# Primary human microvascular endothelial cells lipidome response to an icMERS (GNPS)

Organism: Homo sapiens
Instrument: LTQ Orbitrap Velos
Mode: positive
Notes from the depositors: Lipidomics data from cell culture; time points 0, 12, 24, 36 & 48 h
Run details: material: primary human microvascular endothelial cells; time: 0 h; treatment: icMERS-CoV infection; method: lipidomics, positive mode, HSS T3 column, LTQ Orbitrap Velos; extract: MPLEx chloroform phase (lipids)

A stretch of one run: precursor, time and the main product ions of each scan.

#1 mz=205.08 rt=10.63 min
Vs [60-100%]: m/z 135.0618, 149.1640
S [25-60%]: m/z 187.2106
M [5-25%]: m/z 123.1558, 159.1780, 161.1698, 177.1734
W [0-5%]: m/z 105.1097, 107.1330, 145.1057, 162.1409, 178.1982

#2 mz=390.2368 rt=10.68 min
Vs [60-100%]: m/z 306.2235
M [5-25%]: m/z 307.1662, 362.2601, 372.2590
W [0-5%]: m/z 223.1458

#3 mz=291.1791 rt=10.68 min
Vs [60-100%]: m/z 235.0244
S [25-60%]: m/z 273.2255
M [5-25%]: m/z 149.1525, 151.1412, 169.1641, 179.0448, 190.1496, 207.1802, 221.1020, 245.2099
W [0-5%]: m/z 109.1394, 135.1434, 165.2035, 175.1159, 177.1825, 191.1907, 193.0880, 217.1573, 233.2541, 247.2724, 249.2686, 255.2649, 263.2707, 274.2198

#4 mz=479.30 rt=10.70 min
Vs [60-100%]: m/z 392.2524
S [25-60%]: m/z 308.1957, 374.2422
M [5-25%]: m/z 99.1194, 102.1270, 125.9392, 226.0940, 228.1105, 367.2661, 453.2091, 461.2967
W [0-5%]: m/z 149.0591, 158.0255, 231.9396, 255.1338, 278.7290, 311.0113

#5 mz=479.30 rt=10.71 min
Vs [60-100%]: m/z 392.2721
M [5-25%]: m/z 367.3071, 461.3460, 462.3005
W [0-5%]: m/z 227.1645, 228.1549, 366.2430, 419.3146, 421.2898, 433.3903, 434.2791, 460.3813

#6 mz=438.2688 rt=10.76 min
Vs [60-100%]: m/z 422.3190
S [25-60%]: m/z 394.3226, 421.3586
M [5-25%]: m/z 245.2510, 365.2675, 379.3858, 381.3811, 383.1715, 403.4219
W [0-5%]: m/z 138.1718, 227.2328, 228.1016, 239.1223, 251.2284, 267.2230, 273.3387, 307.3462, 309.1835, 310.3004, 317.1785, 321.3144, 323.3100, 325.0828, 337.0716, 351.2659, 376.7596, 378.6707, 395.3828, 409.3666

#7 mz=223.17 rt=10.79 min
Vs [60-100%]: m/z 205.1855
S [25-60%]: m/z 167.1128
M [5-25%]: m/z 109.0845, 127.1378, 139.1082, 147.1521, 149.1344, 151.1099, 153.0844, 163.1744, 165.1436, 195.1971, 207.1096
W [0-5%]: m/z 99.1200, 111.0979, 113.1242, 125.1581, 135.1235, 166.1466, 181.2050, 187.2403

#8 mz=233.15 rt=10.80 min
Vs [60-100%]: m/z 135.0927, 149.1078, 163.1255, 177.1712, 215.1621
S [25-60%]: m/z 191.2444, 205.1340
M [5-25%]: m/z 107.1012, 123.1610, 137.1355, 173.2263, 175.1598, 187.1927, 189.1925
W [0-5%]: m/z 57.0766, 85.1215, 119.0925, 145.1095, 151.1920, 163.7933, 203.2207

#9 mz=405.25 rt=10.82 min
Vs [60-100%]: m/z 303.1805
S [25-60%]: m/z 170.1410, 375.2503
M [5-25%]: m/z 169.1331, 291.1934, 321.1911
W [0-5%]: m/z 219.1238

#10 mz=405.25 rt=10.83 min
Vs [60-100%]: m/z 303.2110, 375.2927
M [5-25%]: m/z 170.1542
W [0-5%]: m/z 169.1403, 303.8934, 349.2318, 387.3318

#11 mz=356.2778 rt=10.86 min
Vs [60-100%]: m/z 227.1097, 339.2155
M [5-25%]: m/z 320.2865, 338.2320
W [0-5%]: m/z 233.1642, 234.1129, 310.1955, 311.2834

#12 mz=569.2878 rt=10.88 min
Vs [60-100%]: m/z 325.1691, 560.2925
S [25-60%]: m/z 135.0095, 285.1402, 327.1765, 560.9907
M [5-25%]: m/z 173.1278, 265.0876, 283.1230, 457.2777, 497.4041, 551.3967, 552.3103
W [0-5%]: m/z 149.1291, 159.0434, 191.0764, 307.2363, 475.1890, 486.3693, 509.3246, 511.4624, 539.1605, 550.4710

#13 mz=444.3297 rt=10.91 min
Vs [60-100%]: m/z 315.1790
S [25-60%]: m/z 121.0643, 133.0854, 165.0905, 277.2154
M [5-25%]: m/z 147.0801, 177.1116, 209.1165, 227.1271, 233.1890, 271.1530, 427.3036
W [0-5%]: m/z 321.2412

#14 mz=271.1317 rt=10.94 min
Vs [60-100%]: m/z 165.0824, 253.2640
S [25-60%]: m/z 89.1190, 133.0540, 177.1006, 209.0956, 215.1198
M [5-25%]: m/z 121.0627, 149.0664, 173.0644, 183.0351, 197.2345, 201.2261, 211.1657, 225.1694, 227.2196, 229.2336, 243.2119, 254.2805
W [0-5%]: m/z 123.1060, 137.1147, 141.1494, 159.0501, 163.1636, 167.1211, 169.1852, 171.1884, 185.1873, 187.1742, 189.2111, 191.2328, 199.2418, 213.1423

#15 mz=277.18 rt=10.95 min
Vs [60-100%]: m/z 221.1197, 259.1476
S [25-60%]: m/z 149.0502, 155.1095, 219.2056
M [5-25%]: m/z 123.1331, 147.1145, 151.1958, 161.2047, 165.1060, 179.1702, 189.0846, 191.1059, 193.0926, 203.1362, 207.0923, 217.1942, 231.1670, 233.1836, 235.2746, 241.2485, 249.2389
W [0-5%]: m/z 135.1485, 163.1992, 167.1653, 175.2116, 201.2467, 205.1678, 209.1500, 221.7413, 260.1699

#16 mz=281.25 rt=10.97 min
Vs [60-100%]: m/z 263.2409
S [25-60%]: m/z 245.2517
M [5-25%]: m/z 123.1419, 197.1906, 205.2625, 207.2234, 221.1553, 223.2667, 225.2079, 235.2207
W [0-5%]: m/z 125.1695, 137.1218, 139.1146, 141.1030, 145.1375, 147.1505, 149.1940, 153.1792, 155.1597, 161.1417, 163.1570, 165.1771, 169.1712, 181.2288, 193.2268, 195.1852, 206.1377, 211.2044, 217.2425, 237.2914, 239.2360, 253.2404, 264.2204

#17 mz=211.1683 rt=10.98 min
Vs [60-100%]: m/z 211.1687
M [5-25%]: m/z 95.0850, 109.1007, 123.1164, 127.0750, 165.1633
W [0-5%]: m/z 95.0486, 97.1006, 109.0644, 111.1164, 113.0593, 115.0750, 123.0800, 137.0957, 137.1319, 141.0906, 151.1114, 151.1477, 155.1063, 169.1215, 193.1582

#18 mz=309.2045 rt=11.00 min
Vs [60-100%]: m/z 221.1166, 253.1427
S [25-60%]: m/z 115.0385, 309.2048
M [5-25%]: m/z 165.0540, 193.1217
W [0-5%]: m/z 121.1007, 133.1006, 161.0956, 175.1113, 179.1061, 197.0802, 203.1061, 277.1790

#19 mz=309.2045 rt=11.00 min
Vs [60-100%]: m/z 221.1242, 253.1743
S [25-60%]: m/z 277.1584
M [5-25%]: m/z 115.0264, 263.2374, 291.2139
W [0-5%]: m/z 161.1974, 193.1303, 231.2220, 259.2942, 273.3089

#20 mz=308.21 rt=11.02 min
Vs [60-100%]: m/z 207.1118
S [25-60%]: m/z 224.1389
M [5-25%]: m/z 211.0430, 231.8388, 255.2690, 278.2805, 290.2026

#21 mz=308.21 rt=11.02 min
Vs [60-100%]: m/z 253.1888
S [25-60%]: m/z 221.0842, 277.2615, 290.2461, 291.2832
M [5-25%]: m/z 115.1061, 207.1736, 224.1971, 225.1912, 252.2393, 263.3185, 276.1691
W [0-5%]: m/z 135.1379, 138.1542, 140.0933, 148.0429, 150.1891, 151.1710, 161.1774, 183.2139, 189.2125, 193.2196, 208.2306, 222.0475, 235.1270, 249.2570, 266.1937, 272.2664, 273.2679, 281.3305, 299.7531

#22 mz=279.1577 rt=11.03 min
Vs [60-100%]: m/z 205.0838
S [25-60%]: m/z 149.0362, 261.2141
M [5-25%]: m/z 195.1399, 223.0895
W [0-5%]: m/z 57.0464, 123.1655, 181.1426, 203.0706, 209.2294, 221.2509, 233.2899

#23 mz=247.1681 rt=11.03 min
Vs [60-100%]: m/z 247.1683
S [25-60%]: m/z 177.0904
M [5-25%]: m/z 149.0592, 163.1113, 191.1060, 201.1267, 229.1579
W [0-5%]: m/z 107.0850, 121.0642, 124.0864, 125.0956, 135.0799, 147.0800, 149.0957, 151.0748, 159.0799, 161.0957, 163.0748, 163.1474, 173.0953, 174.1034, 175.1112, 177.1255, 187.1111, 189.1264, 191.1774, 200.1192, 203.1423, 205.1219, 219.1371

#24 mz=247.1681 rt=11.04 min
Vs [60-100%]: m/z 177.1295, 191.1660, 229.2065
M [5-25%]: m/z 107.1350, 125.1199, 135.1083, 149.1219, 151.1750, 163.1369, 189.1664, 201.1814, 203.2057, 219.2567
W [0-5%]: m/z 137.1671, 175.2144, 187.2089, 205.2070

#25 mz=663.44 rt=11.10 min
Vs [60-100%]: m/z 603.4216, 646.3934
S [25-60%]: m/z 607.4025
M [5-25%]: m/z 655.1110
W [0-5%]: m/z 551.3752, 647.0031

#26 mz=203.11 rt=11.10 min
Vs [60-100%]: m/z 203.1061
M [5-25%]: m/z 161.0957, 175.1112
W [0-5%]: m/z 133.0644, 133.1004, 135.0800, 147.0800, 147.1167, 161.1322, 175.0752

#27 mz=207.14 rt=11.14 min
Vs [60-100%]: m/z 123.1024, 137.1107, 189.1807
S [25-60%]: m/z 163.1711, 165.1848, 179.1624
M [5-25%]: m/z 56.9909, 81.1093, 107.1303, 111.1324, 121.1547, 133.0982, 135.0063
W [0-5%]: m/z 124.1100, 188.1672, 192.0289

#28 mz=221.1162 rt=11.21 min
Vs [60-100%]: m/z 221.1167
S [25-60%]: m/z 165.0541, 179.1061
W [0-5%]: m/z 133.0644, 135.0801, 137.0594, 147.0800, 149.0589, 149.0958, 151.0749, 161.0956, 165.0908, 175.1112, 193.1217, 203.1062, 203.1423

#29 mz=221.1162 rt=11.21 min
Vs [60-100%]: m/z 165.0669
S [25-60%]: m/z 203.0950
M [5-25%]: m/z 179.1180
W [0-5%]: m/z 85.0174, 151.1401, 163.1993, 175.1764, 193.1804

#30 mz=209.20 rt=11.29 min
Vs [60-100%]: m/z 191.2027
S [25-60%]: m/z 121.0706
M [5-25%]: m/z 125.0937, 135.1248, 137.1492, 139.1007, 153.1809, 163.1978, 167.0844, 181.2299
W [0-5%]: m/z 107.1068, 113.1477, 165.2113, 191.9124

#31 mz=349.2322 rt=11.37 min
Vs [60-100%]: m/z 249.1381, 279.1360, 331.2392
M [5-25%]: m/z 109.1283, 123.0861, 149.1777, 177.1010, 191.1884, 195.2240, 233.2437, 247.1337, 261.1065, 291.2753, 303.2705, 313.1940, 319.2906, 321.2889, 332.1994
W [0-5%]: m/z 124.9667, 133.0399, 137.0888, 165.1191, 179.2217, 199.1532, 221.2108, 223.1671, 229.0815, 235.2571, 265.3004, 273.2751, 289.2435, 293.1812, 305.3470, 307.2862

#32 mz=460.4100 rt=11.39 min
Vs [60-100%]: m/z 348.3239
S [25-60%]: m/z 321.2882
M [5-25%]: m/z 140.1161, 347.3130, 349.3334, 353.2675, 405.1785, 442.3586, 443.3656
W [0-5%]: m/z 227.1645, 415.2986

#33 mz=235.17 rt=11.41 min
Vs [60-100%]: m/z 165.0862, 179.0974, 217.1586
S [25-60%]: m/z 151.1000, 193.1673
M [5-25%]: m/z 113.1173, 123.1122, 135.0993, 137.1330, 147.1825, 149.1504, 161.1375, 177.1942, 207.1514
W [0-5%]: m/z 54.9457, 125.1369, 133.1650, 139.0915, 163.0954, 167.1361, 199.2080

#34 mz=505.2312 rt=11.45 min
Vs [60-100%]: m/z 393.3099, 487.3895
S [25-60%]: m/z 447.3752, 488.3189, 496.8237
M [5-25%]: m/z 185.1756, 245.2141, 263.2736, 283.1197, 333.3740, 362.3510, 365.3452, 369.3041, 375.2882, 383.3208, 385.0933, 392.4232, 399.2542, 407.3115, 417.4814, 418.3213, 429.4047, 431.3793, 444.7068, 445.4291, 446.5323, 449.2208, 452.4434, 459.3673, 460.4325, 461.3045, 467.4554, 469.4412, 470.4072, 473.2848, 486.6908

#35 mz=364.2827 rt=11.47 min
Vs [60-100%]: m/z 346.2494
S [25-60%]: m/z 319.3237, 347.2169
M [5-25%]: m/z 123.1645, 149.0789, 177.1966, 191.9224, 233.2206, 243.1795, 253.0787, 262.2636, 263.1272, 266.2707, 275.2561, 276.3185, 279.0954, 280.2895, 290.2725, 291.3500, 294.2499, 304.3216, 306.3644, 308.3316, 318.3209, 322.3190, 328.3700, 332.3198
W [0-5%]: m/z 179.2287, 206.1087, 209.2106, 212.2112, 238.2692, 301.2412, 307.2981, 329.2646, 337.2557

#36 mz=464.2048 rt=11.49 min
Vs [60-100%]: m/z 447.1976
S [25-60%]: m/z 446.5210
M [5-25%]: m/z 352.2987, 406.3701, 442.9139, 445.7669
W [0-5%]: m/z 285.1757, 295.1508, 332.2369, 341.2316, 376.3172, 377.3729, 401.3275, 404.3436, 405.4063, 418.3454, 419.3333, 428.2996, 429.1935, 432.3242, 455.5456

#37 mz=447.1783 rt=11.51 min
Vs [60-100%]: m/z 341.1786
S [25-60%]: m/z 289.0239, 429.2105, 430.3357, 438.2507
M [5-25%]: m/z 104.9767, 111.0104, 129.0874, 141.1224, 179.1163, 181.1369, 201.1039, 215.0775, 217.1382, 219.0459, 233.0722, 249.0441, 251.0714, 279.0820, 307.2451, 339.1350, 355.1684, 411.3939, 415.2049, 431.1658, 438.8911
W [0-5%]: m/z 123.0973, 149.0775, 165.1061, 175.0861, 189.0533, 227.2004, 267.0297, 389.2603, 391.3214, 401.1965

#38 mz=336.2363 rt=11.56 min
Vs [60-100%]: m/z 291.1428
S [25-60%]: m/z 318.3151, 319.3330
M [5-25%]: m/z 184.1166, 210.1639, 235.1750, 266.2381, 280.3124, 290.0627
W [0-5%]: m/z 98.0615, 122.1185, 123.1333, 128.1702, 135.1585, 137.0203, 141.1757, 153.1437, 156.1531, 163.1827, 176.9979, 180.1896, 196.2357, 204.9940, 212.2685, 217.0956, 224.2276, 226.2370, 238.2762, 254.2031, 264.3119, 279.1998, 292.0056, 294.3239, 308.2831

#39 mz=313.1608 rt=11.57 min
Vs [60-100%]: m/z 257.1216
M [5-25%]: m/z 135.0831, 149.0725, 191.1166, 205.0800, 213.1247, 284.3346, 295.2382
W [0-5%]: m/z 91.0989, 113.0586, 201.0504, 239.0770, 277.3420

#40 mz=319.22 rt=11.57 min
Vs [60-100%]: m/z 221.1504, 249.1451, 319.2233
M [5-25%]: m/z 149.0593, 179.0673, 291.2284
W [0-5%]: m/z 137.1322, 165.0906, 167.0672, 197.1532, 261.1843
